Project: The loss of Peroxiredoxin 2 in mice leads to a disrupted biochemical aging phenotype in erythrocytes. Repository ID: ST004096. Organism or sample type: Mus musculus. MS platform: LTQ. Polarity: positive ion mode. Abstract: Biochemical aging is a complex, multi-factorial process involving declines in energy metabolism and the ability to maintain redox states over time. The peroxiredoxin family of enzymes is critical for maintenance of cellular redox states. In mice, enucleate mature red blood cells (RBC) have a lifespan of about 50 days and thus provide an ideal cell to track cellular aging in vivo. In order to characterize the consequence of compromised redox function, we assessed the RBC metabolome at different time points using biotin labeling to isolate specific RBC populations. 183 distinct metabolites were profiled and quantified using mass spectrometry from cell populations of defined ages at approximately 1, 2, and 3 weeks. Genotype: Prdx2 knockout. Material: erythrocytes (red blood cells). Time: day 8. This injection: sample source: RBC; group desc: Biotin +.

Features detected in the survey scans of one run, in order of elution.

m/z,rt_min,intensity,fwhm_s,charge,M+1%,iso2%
563.1,3.54,1.4e4,4,-,-,-
452.2,3.54,1.2e4,3,-,-,-
421.2,3.54,1.1e4,4,-,-,-
359.6,3.55,5.7e4,2,-,-,-
581.1,3.55,4.6e4,2,1,54,-
385.0,3.55,3.5e4,2,1,37,-
316.0,3.55,3.5e4,1,-,-,-
379.8,3.55,3.5e4,2,-,-,-
416.2,3.55,3.3e4,3,-,-,-
418.2,3.55,3.2e4,4,-,-,-
611.9,3.55,2.8e4,2,-,-,-
428.1,3.55,2.7e4,2,-,-,-
337.0,3.55,2.3e4,2,-,-,-
127.2,3.55,2.1e4,60,-,-,-
399.2,3.55,2.0e4,5,-,-,-
317.1,3.55,1.8e4,2,-,-,-
374.5,3.55,1.2e4,3,-,-,-
592.3,3.55,1.1e4,4,-,-,-
358.2,3.55,1.1e4,4,-,-,-
600.7,3.55,1.0e4,2,-,-,-
400.3,3.55,9.7e3,3,-,-,-
415.1,3.56,6.2e4,2,-,-,-
595.0,3.56,6.2e4,3,-,-,-
424.2,3.56,5.2e4,3,-,-,-
232.9,3.56,5.1e4,2,-,-,-
376.1,3.56,4.3e4,2,-,-,-
596.1,3.56,4.2e4,2,-,-,-
219.1,3.56,3.8e4,4,-,-,-
427.2,3.56,3.5e4,3,-,-,-
611.1,3.56,3.2e4,4,-,-,-
450.6,3.56,2.5e4,3,1,46,-
413.0,3.56,2.4e4,3,-,-,-
431.7,3.56,2.3e4,2,-,-,-
414.3,3.56,2.2e4,2,-,-,-
389.2,3.56,2.1e4,4,-,-,-
603.8,3.56,2.0e4,2,-,-,-
603.0,3.56,1.9e4,2,-,-,-
444.1,3.56,1.9e4,2,-,-,-
602.0,3.56,1.4e4,3,-,-,-
760.3,3.56,1.1e4,3,-,-,-
338.3,3.56,1.0e4,6,-,-,-
517.2,3.56,7.6e3,5,1,44,-
443.1,3.56,7.2e3,2,-,-,-
240.1,3.56,6.8e4,4,-,-,-
382.2,3.56,4.7e4,5,-,-,-
598.0,3.56,2.4e4,3,1,47,-
420.3,3.56,2.2e4,2,-,-,-
278.6,3.56,1.8e4,2,-,-,-
564.2,3.56,1.7e4,3,-,-,-
434.1,3.56,1.3e4,3,-,-,-
460.4,3.56,1.2e4,4,-,-,-
257.3,3.56,1.1e4,5,-,-,-
436.5,3.56,1.1e4,2,-,-,-
398.2,3.56,9.1e3,5,-,-,-
461.2,3.56,9.0e3,4,-,-,-
430.7,3.57,3.3e4,2,-,-,-
241.1,3.57,3.2e4,4,-,-,-
448.7,3.57,3.1e4,4,-,-,-
289.1,3.57,2.7e4,3,-,-,-
422.2,3.57,2.5e4,2,-,-,-
429.2,3.57,1.9e4,3,-,-,-
310.1,3.57,1.4e4,4,-,-,-
608.9,3.57,1.1e4,2,-,-,-
456.9,3.57,1.0e4,3,-,-,-
609.8,3.57,8.9e3,3,-,-,-
599.9,3.57,8.7e3,2,-,-,-
470.6,3.57,8.2e3,2,-,-,-
607.0,3.57,8.0e3,2,1,60,-
630.9,3.57,6.8e3,2,-,-,-
311.9,3.58,2.8e4,2,-,-,-
296.9,3.58,2.5e4,4,-,-,-
313.0,3.58,2.3e4,5,-,-,-
265.1,3.58,2.1e4,3,-,-,-
119.1,3.58,2.0e4,2,-,-,-
291.1,3.58,1.4e4,3,-,-,-
293.1,3.58,1.2e4,5,-,-,-
349.1,3.58,9.7e3,3,-,-,-
339.3,3.58,7.6e3,2,-,-,-
454.8,3.58,7.0e3,3,-,-,-
464.0,3.58,6.3e4,3,1,25,-
357.2,3.58,3.7e4,2,-,-,-
297.9,3.58,3.0e4,3,-,-,-
296.2,3.58,2.3e4,2,-,-,-
311.0,3.58,1.9e4,3,-,-,-
105.1,3.58,1.5e4,37,-,-,-
696.3,3.58,1.3e4,2,-,-,-
309.1,3.58,1.2e4,3,-,-,-
320.3,3.58,9.1e3,5,-,-,-
364.3,3.59,2.3e4,2,-,-,-
333.1,3.59,7.8e3,3,-,-,-
164.1,3.60,5.0e4,75,-,-,-
441.1,3.60,7.8e3,2,-,-,-
410.3,3.61,1.7e4,7,-,-,-
262.1,3.61,1.4e4,4,-,-,-
282.1,3.61,1.2e4,3,-,-,-
388.1,3.61,8.0e3,8,-,-,-
342.2,3.61,7.7e3,5,-,-,-
343.2,3.62,1.6e4,2,-,-,-
344.1,3.62,1.2e4,3,-,-,-
478.1,3.62,7.3e3,2,-,-,-
189.1,3.63,2.8e4,8,-,-,-
263.1,3.64,8.8e3,8,-,-,-
378.2,3.64,8.2e3,3,-,-,-
740.2,3.64,7.3e3,5,-,-,-
379.1,3.65,3.6e4,2,1,42,-
296.3,3.65,1.4e4,3,-,-,-
370.5,3.65,1.4e4,2,-,-,-
413.4,3.65,9.8e3,5,-,-,-
520.2,3.65,7.9e3,7,-,-,-
386.2,3.65,2.9e4,2,-,-,-
371.1,3.65,8.3e3,3,-,-,-
486.2,3.65,7.2e3,3,-,-,-
411.1,3.66,2.8e4,5,-,-,-
386.4,3.66,2.6e4,4,-,-,-
145.1,3.66,1.9e4,17,-,-,-
390.4,3.66,9.0e3,5,-,-,-
267.2,3.67,8.9e3,7,-,-,-
412.1,3.68,1.8e4,3,-,-,-
162.1,3.68,1.7e4,37,-,-,-
124.1,3.69,7.0e4,38,-,-,-
412.5,3.69,1.2e4,5,-,-,-
144.2,3.69,1.3e4,21,-,-,-
176.1,3.70,2.8e4,71,-,-,-
401.3,3.71,6.5e4,2,1,16,17
319.0,3.71,3.0e4,2,-,-,-
393.1,3.71,1.4e4,3,-,-,-
784.4,3.71,7.5e3,1,-,-,-
400.4,3.71,6.7e3,9,-,-,-
413.1,3.72,1.2e4,4,-,-,-
408.5,3.72,2.8e4,2,-,-,-
410.7,3.72,1.6e4,4,-,-,-
142.2,3.73,9.9e3,36,-,-,-
276.1,3.73,8.2e3,9,-,-,-
387.3,3.73,7.8e3,4,-,-,-
329.4,3.74,1.8e4,3,-,-,-
107.2,3.74,1.1e4,27,-,-,-
413.2,3.74,8.9e3,2,-,-,-
143.2,3.75,3.0e4,7,-,-,-
160.2,3.76,2.4e4,9,-,-,-
240.1,3.77,4.5e4,3,-,-,-
406.3,3.77,1.0e4,3,-,-,-
422.6,3.77,8.2e3,3,-,-,-
426.9,3.77,8.0e3,5,-,-,-
358.2,3.77,7.2e3,5,-,-,-
394.4,3.77,7.0e4,5,-,-,-
321.1,3.77,4.8e4,2,-,-,-
423.3,3.77,4.4e4,2,1,14,-
322.2,3.77,1.9e4,3,-,-,-
430.2,3.77,1.9e4,3,-,-,-
426.0,3.77,1.6e4,8,-,-,-
414.7,3.77,1.4e4,2,-,-,-
412.5,3.77,1.0e4,4,-,-,-
439.1,3.77,8.5e3,3,-,-,-
426.3,3.78,1.4e4,3,-,-,-
274.1,3.78,1.1e4,27,-,-,-
266.1,3.78,7.4e3,4,-,-,-
101.2,3.80,5.7e4,2,-,-,-
163.1,3.80,3.8e4,12,-,-,-
118.2,3.80,1.8e4,18,-,-,-
121.2,3.80,1.7e4,19,-,-,-
444.0,3.80,7.0e3,7,-,-,-
411.3,3.80,4.2e4,17,-,-,-
462.2,3.80,1.2e4,4,-,-,-
378.0,3.81,4.4e4,2,1,36,20
377.0,3.81,2.8e4,2,-,-,-
133.1,3.81,2.3e4,91,-,-,-
361.2,3.81,1.4e4,2,-,-,-
376.1,3.81,1.4e4,2,-,-,-
360.1,3.81,1.2e4,3,-,-,-
382.2,3.81,8.3e3,2,-,-,-
341.1,3.81,7.7e3,9,-,-,-
319.0,3.82,2.0e4,2,-,-,-
810.9,3.82,1.2e4,8,-,-,-
320.1,3.82,1.1e4,3,-,-,-
381.2,3.82,7.8e3,4,-,-,-
445.3,3.82,5.3e4,2,1,22,-
392.1,3.82,1.0e4,11,-,-,-
125.2,3.82,9.7e3,66,-,-,-
436.6,3.82,9.1e3,3,-,-,-
120.2,3.82,7.0e3,5,-,-,-
452.4,3.83,2.7e4,3,-,-,-
437.0,3.83,7.9e3,2,-,-,-
454.8,3.83,7.1e3,3,-,-,-
406.2,3.84,1.1e4,4,-,-,-
434.2,3.84,1.0e4,3,-,-,-
425.6,3.84,9.6e3,3,-,-,-
345.6,3.84,9.2e3,3,-,-,-
398.2,3.84,7.2e3,4,-,-,-
458.3,3.85,7.7e3,3,-,-,-
243.1,3.86,1.8e4,5,-,-,-
314.1,3.87,1.4e4,37,-,-,-
467.3,3.87,4.1e4,2,-,-,-
474.3,3.88,2.4e4,2,-,-,-
228.1,3.88,2.2e4,3,-,-,-
411.6,3.89,2.9e4,3,-,-,-
369.3,3.89,1.2e4,7,-,-,-
474.9,3.89,7.8e3,2,-,-,-
372.4,3.89,1.0e4,3,-,-,-
810.6,3.89,1.0e4,3,-,-,-
370.3,3.90,8.2e3,6,-,-,-
211.1,3.92,3.9e4,4,-,-,-
242.1,3.92,2.5e4,3,-,-,-
489.8,3.92,1.7e4,3,1,11,-
480.7,3.92,1.5e4,2,-,-,-
472.3,3.92,8.0e3,1,-,-,-
491.9,3.92,7.6e3,2,-,-,-
398.3,3.92,7.2e3,4,-,-,-
489.4,3.93,3.2e4,2,-,-,-
244.1,3.93,2.6e4,4,-,-,-
496.2,3.93,1.5e4,2,1,45,-
298.4,3.93,8.8e3,3,-,-,-
348.4,3.93,7.2e3,8,-,-,-
346.1,3.94,1.2e4,7,-,-,-
122.2,3.94,1.0e4,14,-,-,-
435.3,3.94,7.3e3,4,-,-,-
456.1,3.94,6.9e3,3,-,-,-
326.3,3.94,2.2e4,2,-,-,-
318.1,3.94,2.0e4,2,-,-,-
303.1,3.94,1.9e4,2,-,-,-
410.1,3.94,1.4e4,8,-,-,-
317.1,3.94,1.2e4,5,-,-,-
382.5,3.94,6.8e3,3,-,-,-
319.0,3.95,3.5e4,2,-,-,-
319.9,3.95,3.0e4,2,-,-,-
301.1,3.95,2.7e4,2,-,-,-
302.1,3.95,2.4e4,2,-,-,-
321.1,3.95,2.0e4,3,-,-,-
388.3,3.95,7.2e3,5,-,-,-
421.2,3.96,7.5e3,5,-,-,-
221.1,3.96,2.2e4,5,-,-,-
511.9,3.96,1.5e4,3,-,-,-
190.1,3.97,5.5e4,3,-,-,-
511.2,3.97,3.9e4,2,-,-,-
222.0,3.97,3.2e4,4,-,-,-
227.1,3.97,2.8e4,7,-,-,-
191.1,3.97,2.4e4,76,-,-,-
518.4,3.97,1.9e4,2,-,-,-
810.9,3.97,1.1e4,13,-,-,-
471.1,3.98,4.4e4,2,1,28,17
153.1,3.98,3.1e4,12,-,-,-
154.2,3.98,1.1e4,12,-,-,-
238.1,3.98,1.0e4,6,-,-,-
172.3,3.98,5.0e4,17,-,-,-
366.3,3.98,9.6e3,2,-,-,-
390.3,3.98,8.9e3,7,-,-,-
411.2,3.99,3.5e4,8,-,-,-
285.1,3.99,1.5e4,20,-,-,-
377.2,3.99,8.2e3,5,-,-,-
413.6,3.99,7.8e3,2,-,-,-
333.0,4.00,1.2e4,2,-,-,-
334.1,4.00,8.5e3,6,-,-,-
533.5,4.00,5.5e4,2,1,11,-
230.1,4.00,3.2e4,3,-,-,-
524.9,4.00,1.2e4,2,-,-,-
411.9,4.01,2.5e4,16,-,-,-
540.2,4.01,1.8e4,2,-,-,-
331.0,4.01,1.8e4,5,-,-,-
409.4,4.01,1.6e4,6,-,-,-
516.2,4.01,9.3e3,2,-,-,-
536.3,4.01,8.7e3,3,-,-,-
425.2,4.01,6.9e3,3,-,-,-
248.1,4.03,1.4e4,34,-,-,-
363.2,4.03,8.9e3,2,-,-,-
555.4,4.05,2.8e4,2,1,17,-
359.2,4.05,2.6e4,3,1,38,-
345.3,4.05,1.1e4,3,-,-,-
408.3,4.05,1.0e4,4,-,-,-
361.1,4.05,1.0e4,3,-,-,-
358.3,4.05,7.0e3,4,-,-,-
562.2,4.06,1.6e4,2,1,47,-
650.3,4.06,1.1e4,2,1,44,27
812.1,4.06,1.0e4,11,-,-,-
410.2,4.07,1.7e4,7,-,-,-
306.1,4.07,1.1e4,9,-,-,-
156.2,4.07,9.5e3,16,-,-,-
310.1,4.07,8.2e3,14,-,-,-
394.4,4.08,6.7e4,5,-,-,-
254.1,4.08,4.3e4,2,-,-,-
268.1,4.08,2.2e4,3,-,-,-
408.9,4.08,1.2e4,2,-,-,-
478.3,4.08,9.1e3,3,-,-,-
577.5,4.08,4.6e4,2,-,-,-
415.8,4.08,7.1e3,3,-,-,-
568.9,4.08,6.8e3,3,-,-,-
329.3,4.09,3.1e4,3,-,-,-
141.2,4.09,1.9e4,10,-,-,-
584.3,4.09,1.3e4,3,-,-,-
408.5,4.10,1.1e4,2,-,-,-
311.2,4.10,9.0e3,3,-,-,-
386.3,4.10,8.0e3,7,-,-,-
431.5,4.10,7.4e3,3,-,-,-
406.1,4.10,7.2e3,5,-,-,-
405.2,4.10,7.1e3,4,-,-,-
356.1,4.10,4.0e4,2,-,-,-
155.1,4.10,3.5e4,14,-,-,-
357.1,4.10,1.7e4,3,-,-,-
369.3,4.10,1.2e4,9,-,-,-
308.1,4.10,1.1e4,14,-,-,-
358.2,4.10,8.5e3,2,-,-,-
599.3,4.11,2.0e4,3,-,-,-
600.1,4.11,1.4e4,3,-,-,-
409.4,4.11,1.2e4,6,-,-,-
425.5,4.11,8.7e3,5,-,-,-
607.3,4.12,1.2e4,3,1,47,-
414.2,4.12,8.8e3,3,-,-,-
811.1,4.13,1.0e4,11,-,-,-
270.0,4.13,3.0e4,2,-,-,-
287.1,4.13,1.3e4,10,-,-,-
413.4,4.13,7.6e3,5,-,-,-
269.1,4.14,1.7e4,16,-,-,-
342.1,4.14,8.2e3,5,-,-,-
371.2,4.14,7.6e3,10,-,-,-
501.9,4.14,6.9e3,2,-,-,-
621.4,4.15,1.7e4,2,-,-,-
621.9,4.15,1.4e4,3,-,-,-
368.2,4.15,9.1e3,10,-,-,-
393.2,4.15,8.4e3,11,-,-,-
612.8,4.15,6.7e3,3,-,-,-
361.2,4.15,6.7e3,14,-,-,-
445.7,4.15,7.8e3,5,-,-,-
347.2,4.15,7.3e3,5,-,-,-
628.2,4.15,7.2e3,3,-,-,-
403.2,4.16,7.9e3,3,-,-,-
812.5,4.16,7.2e3,4,-,-,-
139.2,4.17,2.0e4,61,-,-,-
309.1,4.17,1.4e4,10,-,-,-
463.5,4.17,7.6e3,2,-,-,-
255.0,4.18,4.1e4,3,-,-,-
218.1,4.18,3.9e4,3,-,-,-
405.3,4.18,2.1e4,2,-,-,-
253.1,4.18,2.1e4,3,-,-,-
406.3,4.18,1.4e4,2,-,-,-
606.6,4.18,7.4e3,2,1,48,-
328.2,4.18,1.3e4,6,-,-,-
339.3,4.18,8.2e3,4,-,-,-
605.8,4.18,7.8e3,2,-,-,-
194.2,4.19,5.4e4,5,-,-,-
390.2,4.19,3.6e4,4,-,-,-
315.1,4.19,2.1e4,2,-,-,-
327.1,4.19,1.3e4,8,-,-,-
502.1,4.19,1.1e4,4,-,-,-
332.1,4.19,1.1e4,8,-,-,-
319.2,4.19,9.7e3,3,-,-,-
362.2,4.19,7.8e3,4,-,-,-
390.1,4.20,3.7e4,2,-,-,-
389.3,4.20,2.2e4,2,-,-,-
165.0,4.20,4.5e4,74,-,-,-
433.1,4.20,1.5e4,4,-,-,-
946.3,4.20,1.3e4,7,1,73,-
449.5,4.20,1.2e4,3,-,-,-
649.1,4.20,7.3e3,2,-,-,-
671.3,4.21,5.7e4,1,1,42,-
592.9,4.21,4.2e4,2,1,42,19
373.0,4.21,2.2e4,2,1,33,-
657.1,4.21,1.9e4,2,-,-,-
450.4,4.21,1.5e4,3,-,-,-
309.8,4.21,1.1e4,2,-,-,-
665.3,4.21,9.4e3,2,-,-,-
444.4,4.21,8.8e3,2,-,-,-
484.1,4.21,8.3e3,3,-,-,-
521.3,4.21,8.1e3,3,1,55,-
589.3,4.21,7.5e3,2,-,-,-
392.1,4.22,1.7e4,3,-,-,-
387.9,4.22,1.2e4,2,-,-,-
126.2,4.22,1.1e4,18,-,-,-
650.3,4.22,1.0e4,3,1,64,-
617.6,4.22,7.8e3,2,-,-,-
424.5,4.22,7.5e3,4,-,-,-
565.8,4.22,7.4e3,3,-,-,-
111.1,4.22,7.2e3,2,-,-,-
402.2,4.22,1.7e4,2,-,-,-
668.4,4.22,7.8e3,5,-,-,-
464.3,4.22,7.1e3,2,-,-,-
688.1,4.23,1.3e4,3,-,-,-
687.3,4.23,8.6e3,2,-,-,-
320.1,4.24,1.1e4,6,-,-,-
328.2,4.24,9.8e3,11,-,-,-
678.3,4.24,7.7e3,3,-,-,-
470.3,4.24,6.8e3,3,-,-,-
363.2,4.25,7.2e3,11,-,-,-
479.0,4.26,1.5e4,2,1,41,-
666.2,4.27,3.5e4,2,-,-,-
142.2,4.27,9.4e3,6,-,-,-
409.6,4.27,1.4e4,7,-,-,-
521.1,4.27,8.1e3,2,-,-,-
370.3,4.27,7.3e3,6,-,-,-
390.1,4.28,3.6e4,2,-,-,-
355.1,4.28,2.0e4,3,-,-,-
294.1,4.28,1.8e4,9,-,-,-
493.9,4.28,1.6e4,1,-,-,-
413.2,4.28,1.4e4,12,1,41,-
389.0,4.28,1.1e4,4,-,-,-
377.1,4.28,7.2e3,12,-,-,-
484.1,4.28,7.1e3,4,-,-,-
379.1,4.28,6.7e3,2,-,-,-
157.2,4.29,4.7e4,36,-,-,-
811.0,4.29,1.2e4,7,-,-,-
498.3,4.29,9.2e3,2,-,-,-
476.9,4.29,7.0e3,1,-,-,-
302.2,4.29,1.9e4,3,-,-,-
